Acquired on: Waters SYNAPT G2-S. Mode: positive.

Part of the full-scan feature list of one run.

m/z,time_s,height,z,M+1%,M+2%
828.9675,908,5.6e3,-,-,-
773.3905,908,4.0e3,-,-,-
768.9594,908,3.8e3,-,-,-
813.3906,908,3.3e3,-,-,-
769.5173,908,3.2e3,-,-,-
827.4172,908,3.0e3,-,-,-
748.1263,908,2.8e3,-,-,-
828.5909,908,2.7e3,-,-,-
830.4218,908,2.6e3,-,-,-
818.4055,908,2.3e3,-,-,-
824.4288,908,2.2e3,-,-,-
817.7736,908,2.2e3,-,-,-
772.8739,908,2.0e3,-,-,-
689.0448,911,6.7e3,-,-,-
689.1231,911,6.3e3,-,-,-
829.1501,911,5.5e3,-,-,-
746.1336,911,5.0e3,3,192,-
759.8074,911,5.0e3,-,-,-
688.8901,911,4.5e3,-,-,-
769.3308,911,4.5e3,-,-,-
828.6974,911,4.4e3,-,-,-
813.9632,911,4.3e3,-,-,-
759.7217,911,4.2e3,-,-,-
515.7651,911,4.0e3,-,-,-
701.5070,911,4.0e3,-,-,-
580.3169,911,3.9e3,2,59,-
689.3580,911,3.5e3,-,-,-
758.3794,911,3.3e3,-,-,-
813.8650,911,3.3e3,-,-,-
828.9545,911,3.2e3,-,-,-
760.1339,911,2.9e3,-,-,-
484.7527,911,2.8e3,-,-,-
771.3331,911,2.6e3,-,-,-
824.3871,911,2.5e3,-,-,-
754.5618,911,1.8e3,-,-,-
773.5576,911,1.8e3,-,-,-
828.7804,916,6.5e3,-,-,-
759.8819,916,6.1e3,-,-,-
688.9691,916,5.5e3,-,-,-
759.6322,916,3.4e3,3,172,-
701.4259,916,3.0e3,-,-,-
689.2745,916,2.6e3,-,-,-
363.1149,920,5.4e3,-,-,-
508.7569,920,4.1e3,2,61,-
747.1915,920,3.9e3,-,-,-
171.1492,920,3.2e3,-,-,-
689.1935,920,3.2e3,-,-,-
297.1442,920,3.0e3,-,-,-
133.0974,920,3.0e3,-,-,-
246.1810,920,2.4e3,-,-,-
205.1546,920,2.1e3,-,-,-
115.0871,920,1.8e3,-,-,-
104.1071,920,1.5e3,-,-,-
476.2758,920,1.2e3,-,-,-
309.1645,924,7.1e3,-,-,-
225.1233,924,4.3e3,-,-,-
273.1445,924,3.2e3,-,-,-
291.1543,924,3.0e3,-,-,-
331.1477,924,2.8e3,-,-,-
381.0786,924,1.8e3,-,-,-
380.0937,924,1.6e3,-,-,-
325.1585,924,1.6e3,-,-,-
527.1578,924,1.4e3,-,-,-
162.1128,924,1.3e3,-,-,-
206.1524,924,1.3e3,-,-,-
442.1296,928,5.4e3,1,28,-
188.1761,928,2.6e3,-,-,-
551.3000,928,2.5e3,2,60,-
100.0759,928,2.1e3,-,-,-
296.0658,928,2.1e3,-,-,-
426.1558,928,1.6e3,-,-,-
166.1076,928,8.0e2,-,-,-
158.0925,937,4.4e3,-,-,-
799.6234,937,1.3e3,1,63,-
226.1441,937,8.0e2,-,-,-
296.1689,937,5.8e2,-,-,-
801.6335,940,5.2e3,1,52,-
813.6337,940,4.8e3,1,35,-
415.0355,940,3.8e3,1,45,-
326.9649,940,2.4e3,1,26,-
788.6286,940,1.4e3,-,-,-
799.6120,940,1.4e3,-,-,-
773.5998,940,1.0e3,1,61,-
839.6301,940,9.9e2,-,-,-
265.0197,940,9.5e2,-,-,-
740.6755,940,6.5e2,-,-,-
787.6151,945,3.7e3,-,-,-
818.6596,945,3.1e3,-,-,-
839.6518,945,2.7e3,1,76,-
830.6573,945,2.6e3,-,-,-
775.6222,945,2.5e3,-,-,-
221.0844,945,2.2e3,-,-,-
792.7075,945,1.7e3,1,35,-
754.6902,945,1.6e3,-,-,-
761.6009,945,1.5e3,1,61,-
790.6523,945,1.4e3,-,-,-
776.6123,945,1.1e3,1,65,-
778.6869,945,8.5e2,-,-,-
577.1250,945,7.6e2,-,-,-
799.6819,945,6.4e2,-,-,-
468.3868,945,4.7e2,-,-,-
766.6763,945,4.6e2,-,-,-
789.6322,949,6.2e3,1,52,21
827.6479,949,5.6e3,1,61,-
794.7193,949,4.8e3,1,52,-
266.9988,949,2.9e3,-,-,-
768.7044,949,2.8e3,1,50,-
846.7525,949,2.4e3,1,62,-
780.7056,949,2.3e3,1,55,-
802.6333,949,2.2e3,-,-,-
806.7193,949,2.1e3,1,72,-
535.4714,949,1.7e3,1,40,-
268.9785,949,1.5e3,-,-,-
832.7344,949,1.4e3,-,-,-
495.4386,949,1.4e3,-,-,-
400.9834,949,1.4e3,-,-,-
783.7345,949,1.1e3,-,-,-
324.9863,949,1.1e3,-,-,-
358.0652,949,1.1e3,-,-,-
818.7212,949,9.8e2,-,-,-
192.9805,949,7.3e2,-,-,-
844.7402,949,7.1e2,-,-,-
297.0458,949,7.1e2,-,-,-
322.2118,949,6.2e2,-,-,-
241.1078,949,5.7e2,-,-,-
839.7018,949,5.0e2,-,-,-
176.8754,949,4.5e2,-,-,-
808.7355,952,5.2e3,1,46,-
782.7194,952,4.8e3,1,40,-
820.7368,952,4.3e3,1,70,-
601.5151,952,2.2e3,-,-,-
509.4532,952,2.0e3,-,-,-
489.0551,952,1.4e3,-,-,-
521.4517,952,1.2e3,-,-,-
547.4699,952,9.3e2,-,-,-
837.6141,952,7.8e2,-,-,-
371.0641,952,7.3e2,-,-,-
222.0858,952,6.8e2,-,-,-
273.1658,952,6.6e2,-,-,-
842.7210,952,5.4e2,-,-,-
252.1960,952,5.4e2,-,-,-
540.4448,952,5.3e2,-,-,-
328.9621,952,4.5e2,-,-,-
836.7667,957,6.3e3,1,52,-
523.4695,957,5.4e3,1,35,-
549.4861,957,4.5e3,1,30,-
834.7515,957,4.4e3,1,55,-
207.0325,957,3.7e3,1,21,-
503.1054,957,3.5e3,1,27,-
575.5011,957,2.7e3,1,45,-
563.5003,957,2.4e3,1,39,-
804.6625,957,2.0e3,-,-,-
504.1064,957,2.0e3,-,-,-
835.7663,957,1.6e3,-,-,-
837.7817,957,1.2e3,-,-,-
801.6869,957,1.1e3,1,73,-
556.4406,957,1.1e3,-,-,-
417.0342,957,1.1e3,-,-,-
669.6243,957,9.8e2,-,-,-
179.0350,957,9.4e2,-,-,-
841.7280,957,9.0e2,-,-,-
815.7141,957,8.8e2,1,63,-
809.7221,957,8.0e2,-,-,-
614.1812,957,8.0e2,-,-,-
237.0795,957,7.3e2,-,-,-
413.2631,957,5.2e2,-,-,-
796.7354,961,7.1e3,1,53,17
577.5159,961,5.2e3,1,40,-
537.4857,961,4.7e3,1,46,-
604.5312,961,1.4e3,-,-,-
576.4998,961,1.3e3,-,-,-
640.5883,961,1.1e3,-,-,-
209.0119,961,1.1e3,-,-,-
369.3495,961,1.0e3,-,-,-
591.5306,961,1.0e3,-,-,-
829.7248,961,1.0e3,-,-,-
120.9823,961,7.8e2,-,-,-
570.5953,961,6.3e2,-,-,-
291.9930,961,6.1e2,-,-,-
401.9836,961,4.9e2,-,-,-
181.0339,961,4.4e2,-,-,-
603.5318,966,3.4e3,1,40,-
565.5165,966,3.3e3,-,-,-
663.4605,966,1.7e3,-,-,-
223.0638,966,1.5e3,-,-,-
605.5461,966,1.4e3,1,43,-
830.7264,966,1.1e3,-,-,-
833.7045,966,9.7e2,-,-,-
267.9996,966,9.1e2,-,-,-
432.0843,966,7.8e2,-,-,-
769.7167,966,6.9e2,-,-,-
358.0717,966,6.8e2,-,-,-
490.0533,966,6.2e2,-,-,-
733.5415,966,5.8e2,-,-,-
838.7814,969,4.5e3,1,57,14
579.5322,969,2.6e3,1,42,-
668.6174,969,1.7e3,-,-,-
537.1583,969,1.4e3,-,-,-
688.1857,969,1.4e3,-,-,-
445.1192,969,1.3e3,1,34,-
